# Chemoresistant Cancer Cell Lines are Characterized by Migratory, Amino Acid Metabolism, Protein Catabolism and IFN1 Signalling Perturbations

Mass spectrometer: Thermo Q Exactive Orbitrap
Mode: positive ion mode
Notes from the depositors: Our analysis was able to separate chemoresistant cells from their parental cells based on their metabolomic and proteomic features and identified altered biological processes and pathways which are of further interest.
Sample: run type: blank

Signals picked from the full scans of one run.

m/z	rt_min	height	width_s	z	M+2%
104.0083	15.98	9.0e5	66	-	-
251.9444	15.98	6.4e5	15	-	-
211.9518	15.98	5.9e5	5	-	-
100.7530	15.98	4.2e5	22	-	-
791.7939	15.99	1.2e6	31	-	-
1169.7142	15.99	1.1e6	27	-	-
105.1964	15.99	3.7e5	7	-	-
1085.7324	16.01	1.1e6	27	-	-
917.7674	16.01	1.1e6	34	-	-
572.8520	16.01	9.2e5	40	-	-
448.8509	16.01	8.5e5	28	-	-
382.8801	16.01	7.0e5	81	-	-
93.6447	16.01	4.6e5	22	-	-
488.8702	16.02	1.1e6	71	-	-
622.3581	16.02	9.8e5	11	-	-
168.9313	16.02	8.1e5	16	-	-
675.8398	16.02	8.0e5	25	-	-
144.9935	16.04	1.2e6	5	-	-
820.8203	16.04	1.1e6	48	-	-
748.8310	16.04	1.0e6	81	-	-
1064.7513	16.04	1.0e6	19	-	-
1253.6983	16.04	9.9e5	12	-	-
1199.7446	16.04	9.7e5	78	-	-
234.9425	16.04	7.9e5	8	-	-
105.1992	16.04	7.5e5	21	-	-
778.9026	16.04	7.0e5	16	-	-
728.8226	16.04	6.6e5	7	-	-
314.9031	16.05	1.2e6	88	-	-
1034.7200	16.07	7.8e5	28	-	-
1211.7068	16.08	1.2e6	14	-	-
466.8429	16.08	1.1e6	69	-	-
426.2148	16.08	1.0e6	5	-	-
95.8676	16.08	6.9e5	5	-	-
716.8961	16.08	5.7e5	5	-	-
696.8178	16.10	1.2e6	45	2	-
1264.6875	16.10	1.1e6	24	-	-
656.8340	16.10	1.1e6	26	-	-
854.7941	16.11	1.1e6	20	-	-
144.9626	16.11	1.1e6	15	-	-
764.7391	16.11	9.6e5	50	-	-
